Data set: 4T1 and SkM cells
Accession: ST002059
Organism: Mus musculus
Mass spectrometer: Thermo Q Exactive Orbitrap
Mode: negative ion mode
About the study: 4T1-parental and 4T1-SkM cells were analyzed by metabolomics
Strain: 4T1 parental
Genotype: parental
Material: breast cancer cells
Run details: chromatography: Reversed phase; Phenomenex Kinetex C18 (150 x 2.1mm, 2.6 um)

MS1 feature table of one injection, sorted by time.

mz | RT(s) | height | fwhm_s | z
146.960 | 73 | 8.9e3 | 42 | -
121.030 | 73 | 8.8e3 | 9 | -
247.935 | 73 | 6.2e3 | 35 | -
187.097 | 73 | 4.6e3 | 14 | -
377.005 | 73 | 4.3e3 | 5 | -
246.937 | 73 | 4.0e3 | 3 | -
126.038 | 73 | 4.0e3 | 7 | -
117.029 | 73 | 1.7e4 | 50 | -
167.056 | 73 | 4.7e3 | 29 | -
163.039 | 73 | 4.3e3 | 8 | -
242.911 | 73 | 3.4e3 | 4 | -
173.081 | 74 | 5.0e4 | 3 | -
202.144 | 74 | 1.2e4 | 2 | -
80.024 | 74 | 6.4e3 | 49 | -
154.086 | 74 | 3.9e3 | 4 | -
92.032 | 74 | 3.9e3 | 7 | -
193.962 | 74 | 3.7e3 | 5 | -
169.122 | 74 | 3.0e3 | 5 | -
120.019 | 75 | 6.9e3 | 44 | -
218.959 | 75 | 4.9e3 | 28 | -
200.067 | 75 | 4.7e3 | 37 | -
116.024 | 75 | 3.6e3 | 8 | -
221.067 | 75 | 3.2e3 | 4 | -
194.056 | 75 | 5.7e3 | 43 | -
67.029 | 75 | 4.1e3 | 14 | -
158.006 | 75 | 4.1e3 | 7 | -
76.003 | 75 | 3.8e3 | 13 | -
138.979 | 75 | 3.4e3 | 5 | -
172.097 | 76 | 7.9e4 | 2 | -
98.965 | 76 | 6.4e3 | 25 | -
194.967 | 76 | 3.6e3 | 6 | -
232.059 | 76 | 7.6e4 | 2 | -
147.044 | 76 | 2.2e4 | 2 | -
180.066 | 76 | 1.3e4 | 2 | -
137.054 | 76 | 8.0e3 | 48 | -
133.941 | 76 | 3.6e3 | 4 | -
133.024 | 76 | 3.2e3 | 4 | -
184.072 | 77 | 4.3e3 | 28 | -
87.027 | 77 | 4.1e3 | 5 | -
116.042 | 77 | 4.1e3 | 12 | -
65.013 | 77 | 2.2e4 | 51 | -
131.035 | 78 | 3.7e3 | 4 | -
145.051 | 78 | 6.9e3 | 7 | -
246.937 | 78 | 3.5e3 | 16 | -
109.003 | 78 | 3.4e3 | 5 | -
118.926 | 79 | 1.5e4 | 11 | -
200.954 | 79 | 4.7e3 | 17 | -
122.032 | 79 | 3.1e4 | 3 | -
91.029 | 80 | 6.3e4 | 10 | -
165.931 | 80 | 1.4e4 | 39 | -
112.014 | 80 | 6.9e3 | 45 | -
124.014 | 80 | 5.9e3 | 4 | -
209.067 | 80 | 4.3e3 | 4 | -
290.943 | 80 | 4.1e3 | 15 | -
115.000 | 80 | 4.0e3 | 12 | -
145.922 | 80 | 3.9e3 | 4 | -
194.929 | 80 | 3.6e3 | 4 | -
76.011 | 80 | 3.2e3 | 5 | -
166.993 | 80 | 8.8e3 | 39 | -
128.045 | 81 | 1.3e4 | 50 | -
93.027 | 81 | 7.0e3 | 48 | -
163.039 | 81 | 4.0e3 | 7 | -
73.015 | 82 | 7.3e3 | 45 | -
196.921 | 82 | 3.9e3 | 10 | -
154.050 | 82 | 3.3e3 | 13 | -
171.897 | 82 | 3.0e3 | 7 | -
111.044 | 82 | 2.9e3 | 5 | -
142.982 | 82 | 3.5e3 | 8 | -
155.920 | 82 | 2.9e3 | 3 | -
172.141 | 82 | 2.8e3 | 3 | -
133.941 | 83 | 3.8e3 | 8 | -
153.055 | 83 | 3.2e3 | 6 | -
197.903 | 83 | 4.1e3 | 8 | -
159.065 | 84 | 5.0e4 | 3 | -
147.067 | 84 | 3.3e3 | 11 | -
180.041 | 84 | 2.7e3 | 3 | -
96.019 | 84 | 1.2e4 | 55 | -
136.961 | 84 | 1.0e4 | 34 | -
182.056 | 84 | 8.7e3 | 49 | -
168.040 | 84 | 6.7e3 | 45 | -
145.050 | 84 | 6.5e3 | 5 | -
214.939 | 84 | 6.5e3 | 27 | -
264.952 | 84 | 4.3e3 | 17 | -
118.941 | 84 | 3.2e3 | 7 | -
121.030 | 85 | 9.7e3 | 2 | -
126.018 | 85 | 6.5e3 | 32 | -
125.023 | 85 | 4.0e3 | 19 | -
287.088 | 86 | 9.7e3 | 2 | -
241.083 | 86 | 8.1e3 | 3 | -
124.014 | 86 | 4.6e3 | 17 | -
116.053 | 86 | 8.8e3 | 53 | -
100.022 | 86 | 5.1e3 | 35 | -
97.028 | 86 | 3.6e3 | 24 | -
115.002 | 86 | 3.3e3 | 16 | -
176.983 | 87 | 6.3e3 | 24 | -
179.947 | 87 | 5.6e3 | 16 | -
158.938 | 87 | 5.5e3 | 31 | -
243.909 | 88 | 3.0e4 | 42 | -
221.093 | 88 | 2.2e4 | 3 | -
92.006 | 88 | 4.1e3 | 9 | -
83.032 | 88 | 3.6e3 | 10 | -
164.933 | 88 | 3.5e3 | 6 | -
150.933 | 88 | 3.2e3 | 8 | -
242.911 | 88 | 5.0e3 | 21 | -
91.920 | 88 | 4.3e3 | 17 | -
174.886 | 88 | 4.1e3 | 3 | -
116.024 | 88 | 3.7e3 | 7 | -
127.907 | 88 | 3.7e3 | 6 | -
168.102 | 88 | 2.8e3 | 7 | -
136.006 | 89 | 4.3e3 | 27 | -
172.141 | 89 | 3.9e3 | 5 | -
167.070 | 89 | 3.8e3 | 7 | -
129.018 | 89 | 3.7e3 | 13 | -
92.928 | 90 | 9.6e3 | 18 | -
118.925 | 90 | 1.4e4 | 6 | -
197.118 | 90 | 3.6e3 | 8 | -
153.055 | 90 | 3.5e3 | 10 | -
206.897 | 91 | 5.1e3 | 32 | -
138.018 | 91 | 4.0e3 | 4 | -
312.095 | 91 | 3.5e4 | 3 | -
326.111 | 91 | 1.1e4 | 4 | -
266.090 | 91 | 4.9e3 | 3 | -
271.940 | 91 | 3.9e3 | 11 | -
109.941 | 91 | 3.6e3 | 10 | -
144.044 | 91 | 3.5e3 | 15 | -
233.154 | 92 | 3.2e3 | 8 | -
112.026 | 92 | 3.1e3 | 3 | -
171.011 | 92 | 3.3e4 | 2 | -
118.926 | 92 | 1.6e4 | 4 | -
144.040 | 92 | 5.3e3 | 41 | -
256.927 | 92 | 5.0e3 | 17 | -
215.914 | 93 | 7.8e3 | 31 | -
155.001 | 93 | 5.8e4 | 61 | -
172.957 | 93 | 1.7e4 | 41 | -
128.979 | 93 | 9.4e3 | 37 | -
142.061 | 93 | 4.2e3 | 5 | -
144.029 | 93 | 3.9e3 | 7 | -
162.967 | 94 | 3.0e4 | 36 | -
95.979 | 94 | 7.2e3 | 24 | -
191.947 | 94 | 6.9e3 | 21 | -
111.055 | 94 | 6.8e3 | 42 | -
76.969 | 94 | 3.6e3 | 9 | -
117.946 | 94 | 3.1e3 | 7 | -
100.984 | 94 | 1.9e4 | 35 | -
73.039 | 94 | 1.3e4 | 54 | -
229.155 | 94 | 5.2e3 | 3 | -
142.982 | 94 | 3.5e3 | 12 | -
221.085 | 94 | 3.4e3 | 6 | -
107.014 | 94 | 2.9e3 | 5 | -
99.005 | 95 | 2.1e4 | 37 | -
131.045 | 95 | 1.1e4 | 48 | -
134.972 | 95 | 9.0e3 | 25 | -
196.905 | 95 | 6.0e3 | 30 | -
100.963 | 95 | 5.6e3 | 17 | -
377.005 | 95 | 4.3e3 | 17 | -
153.913 | 95 | 3.9e3 | 18 | -
143.914 | 95 | 3.7e3 | 7 | -
192.964 | 95 | 3.4e3 | 16 | -
343.140 | 95 | 3.4e3 | 7 | -
196.921 | 95 | 3.4e3 | 5 | -
262.976 | 95 | 2.9e3 | 7 | -
156.920 | 95 | 8.0e3 | 31 | -
221.963 | 95 | 5.7e3 | 28 | -
67.029 | 95 | 3.8e3 | 12 | -
257.925 | 96 | 1.4e4 | 25 | -
153.030 | 96 | 6.3e3 | 46 | -
120.923 | 96 | 6.2e3 | 37 | -
164.949 | 96 | 4.8e3 | 27 | -
149.035 | 96 | 3.3e3 | 11 | -
91.029 | 96 | 6.7e4 | 9 | -
92.928 | 96 | 8.4e3 | 5 | -
98.043 | 96 | 8.2e3 | 47 | -
94.040 | 96 | 7.1e3 | 12 | -
97.003 | 96 | 5.0e3 | 37 | -
127.907 | 96 | 3.6e3 | 3 | -
158.045 | 96 | 3.5e3 | 3 | -
133.024 | 96 | 3.4e3 | 11 | -
181.072 | 97 | 4.3e3 | 15 | -
161.913 | 97 | 3.2e3 | 6 | -
103.002 | 97 | 2.7e4 | 35 | -
135.956 | 97 | 8.5e3 | 33 | -
190.954 | 97 | 5.5e3 | 30 | -
193.962 | 97 | 5.5e3 | 21 | -
180.041 | 97 | 4.3e3 | 7 | -
126.038 | 97 | 4.2e3 | 7 | -
123.038 | 97 | 3.3e3 | 10 | -
116.034 | 98 | 5.5e4 | 51 | -
129.029 | 98 | 3.4e4 | 62 | -
121.941 | 98 | 1.0e4 | 38 | -
112.003 | 98 | 6.3e3 | 41 | -
109.941 | 98 | 6.2e3 | 7 | -
66.008 | 98 | 5.8e3 | 42 | -
156.000 | 98 | 3.8e3 | 11 | -
92.006 | 98 | 3.4e3 | 4 | -
83.000 | 98 | 3.3e3 | 5 | -
99.027 | 98 | 1.2e4 | 53 | -
93.946 | 98 | 4.9e3 | 38 | -
114.030 | 99 | 8.8e3 | 46 | -
140.071 | 99 | 5.0e3 | 37 | -
158.056 | 99 | 4.9e3 | 28 | -
199.919 | 99 | 4.3e3 | 22 | -
246.937 | 99 | 4.0e3 | 6 | -
209.067 | 99 | 3.8e3 | 11 | -
130.013 | 99 | 3.4e3 | 5 | -
76.957 | 99 | 3.3e3 | 3 | -
90.018 | 99 | 4.6e4 | 43 | -
170.056 | 99 | 1.1e4 | 51 | -
107.925 | 99 | 9.5e3 | 55 | -
126.018 | 99 | 7.3e3 | 18 | -
106.013 | 99 | 6.7e3 | 43 | -
118.013 | 99 | 6.2e3 | 37 | -
142.061 | 99 | 3.6e3 | 5 | -
185.056 | 99 | 3.6e3 | 12 | -
328.876 | 99 | 3.5e3 | 5 | -
120.034 | 99 | 3.2e3 | 4 | -
68.994 | 99 | 3.0e3 | 5 | -
144.044 | 99 | 2.9e3 | 5 | -
87.019 | 100 | 3.5e4 | 55 | -
72.008 | 100 | 3.4e4 | 56 | -
84.019 | 100 | 1.3e4 | 46 | -
150.030 | 100 | 8.9e3 | 51 | -
104.034 | 100 | 8.1e3 | 23 | -
105.029 | 100 | 7.7e3 | 35 | -
142.025 | 100 | 7.7e3 | 45 | -
130.982 | 100 | 4.4e3 | 10 | -
145.024 | 100 | 4.3e3 | 28 | -
144.029 | 100 | 4.2e3 | 4 | -
96.976 | 100 | 3.9e3 | 6 | -
93.000 | 100 | 3.6e3 | 8 | -
69.016 | 100 | 1.1e4 | 55 | -
150.055 | 100 | 3.8e3 | 8 | -
76.011 | 100 | 3.6e3 | 8 | -
174.863 | 100 | 3.3e3 | 12 | -
143.045 | 101 | 2.4e4 | 51 | -
65.997 | 101 | 1.3e4 | 56 | -
92.927 | 101 | 8.7e3 | 3 | -
84.021 | 101 | 8.6e3 | 48 | -
159.040 | 101 | 8.0e3 | 51 | -
167.045 | 101 | 4.3e3 | 19 | -
116.078 | 101 | 3.9e3 | 21 | -
95.024 | 101 | 9.8e4 | 51 | -
101.034 | 101 | 3.8e4 | 50 | -
121.039 | 101 | 2.8e4 | 50 | -
98.035 | 101 | 2.2e4 | 50 | -
139.050 | 101 | 1.9e4 | 50 | -
93.008 | 101 | 1.3e4 | 4 | -
169.061 | 101 | 1.3e4 | 48 | -
85.039 | 101 | 9.2e3 | 6 | -
173.056 | 101 | 7.9e3 | 30 | -
238.913 | 101 | 7.6e3 | 5 | -
160.051 | 101 | 7.6e3 | 11 | -
151.061 | 101 | 6.9e3 | 9 | -
112.050 | 101 | 5.8e3 | 42 | -
139.014 | 101 | 4.6e3 | 30 | -
91.029 | 102 | 8.9e4 | 6 | -
82.028 | 102 | 8.6e4 | 51 | -
148.051 | 102 | 4.4e4 | 50 | -
163.062 | 102 | 1.8e4 | 6 | -
104.024 | 102 | 1.2e4 | 18 | -
175.062 | 102 | 1.1e4 | 49 | -
178.061 | 102 | 1.1e4 | 49 | -
184.097 | 102 | 7.6e3 | 4 | -
81.044 | 102 | 6.8e3 | 43 | -
219.851 | 102 | 6.7e3 | 35 | -
144.065 | 102 | 4.8e3 | 41 | -
187.097 | 103 | 7.7e4 | 2 | -
124.050 | 103 | 5.5e4 | 51 | -
247.119 | 103 | 4.9e4 | 2 | -
165.018 | 103 | 4.3e4 | 2 | -
132.056 | 103 | 3.2e4 | 4 | -
130.040 | 103 | 3.1e4 | 4 | -
120.055 | 103 | 3.0e4 | 4 | -
137.023 | 103 | 3.0e4 | 7 | -
123.055 | 103 | 3.0e4 | 14 | -
138.066 | 103 | 2.3e4 | 50 | -
150.066 | 103 | 2.1e4 | 13 | -
145.051 | 103 | 1.9e4 | 3 | -
118.040 | 103 | 1.9e4 | 5 | -
107.035 | 103 | 1.7e4 | 4 | -
197.081 | 103 | 1.5e4 | 3 | -
105.044 | 103 | 1.4e4 | 44 | -
164.071 | 103 | 1.3e4 | 2 | -
94.028 | 103 | 1.2e4 | 48 | -
171.066 | 103 | 1.0e4 | 8 | -
121.051 | 103 | 8.6e3 | 5 | -
162.066 | 103 | 8.2e3 | 17 | -
131.035 | 103 | 7.8e3 | 4 | -
135.055 | 103 | 7.3e3 | 6 | -
260.187 | 103 | 8.9e4 | 2 | -
243.171 | 103 | 7.4e4 | 2 | -
145.086 | 103 | 3.9e4 | 4 | -
199.097 | 103 | 3.1e4 | 3 | -
164.021 | 103 | 2.5e4 | 2 | -
133.051 | 103 | 2.0e4 | 3 | -
230.140 | 103 | 1.9e4 | 2 | -
141.091 | 103 | 1.3e4 | 39 | -
215.092 | 103 | 1.1e4 | 4 | -
217.108 | 103 | 1.0e4 | 5 | -
241.108 | 103 | 1.0e4 | 4 | -
147.067 | 103 | 7.4e3 | 4 | -
227.092 | 104 | 7.0e4 | 2 | -
256.156 | 104 | 3.8e4 | 2 | -
118.925 | 104 | 3.2e4 | 4 | -
171.047 | 104 | 3.2e4 | 3 | -
318.192 | 104 | 1.9e4 | 2 | -
154.086 | 104 | 1.9e4 | 5 | -
189.113 | 104 | 1.9e4 | 3 | -
124.039 | 104 | 1.0e4 | 49 | -
153.091 | 104 | 9.5e3 | 5 | -
244.155 | 104 | 5.6e4 | 2 | -
273.135 | 104 | 2.1e4 | 2 | -
257.140 | 104 | 1.8e4 | 4 | -
125.096 | 104 | 1.7e4 | 4 | -
258.171 | 104 | 1.5e4 | 3 | -
155.107 | 104 | 1.3e4 | 9 | -
229.108 | 104 | 1.1e4 | 4 | -
153.055 | 104 | 6.1e3 | 4 | -
139.039 | 104 | 5.3e3 | 22 | -
143.034 | 104 | 5.1e3 | 28 | -
140.985 | 105 | 1.0e5 | 45 | -
101.059 | 105 | 8.6e4 | 15 | -
183.102 | 105 | 5.5e4 | 3 | -
227.041 | 105 | 4.0e4 | 4 | -
179.071 | 105 | 3.8e4 | 2 | -
167.019 | 105 | 1.9e4 | 3 | -
291.164 | 105 | 1.8e4 | 1 | -
231.124 | 105 | 1.6e4 | 2 | -
258.135 | 105 | 1.5e4 | 3 | -
161.935 | 105 | 1.4e4 | 5 | -
219.105 | 105 | 9.3e3 | 2 | -
231.160 | 105 | 8.2e3 | 4 | -
297.171 | 105 | 8.2e3 | 3 | -
273.171 | 105 | 8.2e3 | 4 | -
138.019 | 105 | 7.8e3 | 6 | -
88.011 | 105 | 6.7e3 | 23 | -
172.097 | 105 | 6.0e3 | 3 | -
115.919 | 105 | 9.7e4 | 9 | -
234.064 | 105 | 5.7e4 | 2 | -
227.129 | 105 | 4.8e4 | 4 | -
287.150 | 105 | 4.6e4 | 2 | -
193.090 | 105 | 3.2e4 | 3 | -
127.112 | 105 | 2.9e4 | 4 | -
159.938 | 105 | 2.7e4 | 6 | -
275.150 | 105 | 2.6e4 | 2 | -
239.129 | 105 | 2.3e4 | 2 | -
127.039 | 105 | 2.0e4 | 13 | -
243.124 | 105 | 1.8e4 | 6 | -
255.124 | 105 | 1.5e4 | 4 | -
171.077 | 105 | 1.5e4 | 3 | -
357.120 | 105 | 1.2e4 | 3 | -
154.050 | 105 | 5.6e3 | 6 | -
241.574 | 106 | 8.5e4 | 1 | -
247.072 | 106 | 4.3e4 | 1 | -
235.101 | 106 | 3.8e4 | 4 | -
167.107 | 106 | 3.0e4 | 2 | -
269.140 | 106 | 2.6e4 | 4 | -
347.182 | 106 | 2.1e4 | 1 | -
165.055 | 106 | 2.0e4 | 3 | -
141.127 | 106 | 1.7e4 | 3 | -
76.967 | 106 | 1.5e4 | 6 | -
305.179 | 106 | 1.5e4 | 3 | -
99.007 | 106 | 1.5e4 | 10 | -
391.209 | 106 | 1.4e4 | 2 | -
183.138 | 106 | 1.4e4 | 5 | -
361.198 | 106 | 1.1e4 | 3 | -
304.036 | 106 | 1.0e4 | 3 | -
283.155 | 106 | 8.7e3 | 3 | -
217.144 | 106 | 8.6e3 | 4 | -
257.103 | 106 | 6.2e3 | 3 | -
369.228 | 106 | 4.2e4 | 2 | -
221.085 | 106 | 4.0e4 | 3 | -
253.111 | 106 | 1.1e4 | 3 | -
139.075 | 106 | 7.9e3 | 5 | -
255.088 | 106 | 9.5e4 | 2 | 2
168.102 | 106 | 6.9e4 | 2 | -
157.068 | 106 | 6.9e4 | 4 | -
301.166 | 106 | 6.8e4 | 2 | -
118.926 | 106 | 5.4e4 | 3 | -
329.124 | 106 | 4.5e4 | 1 | -
161.063 | 106 | 3.3e4 | 4 | -
342.001 | 106 | 3.3e4 | 4 | -
93.000 | 106 | 3.0e4 | 5 | -
341.003 | 106 | 2.7e4 | 7 | -
289.166 | 106 | 2.6e4 | 2 | -
295.155 | 106 | 2.0e4 | 2 | -
344.979 | 106 | 2.0e4 | 2 | -
197.154 | 106 | 1.7e4 | 4 | -
179.056 | 106 | 1.4e4 | 61 | -
342.999 | 106 | 1.3e4 | 4 | -
245.139 | 106 | 1.1e4 | 6 | -
167.071 | 106 | 1.0e4 | 13 | -
113.060 | 106 | 9.9e3 | 15 | -
285.170 | 106 | 9.9e3 | 2 | -
159.047 | 106 | 7.7e3 | 2 | -
88.039 | 106 | 6.5e3 | 17 | -
175.079 | 107 | 7.8e4 | 4 | 1
199.133 | 107 | 7.3e4 | 4 | -
251.113 | 107 | 5.3e4 | 3 | -
205.107 | 107 | 4.3e4 | 2 | -
465.145 | 107 | 3.9e4 | 2 | -
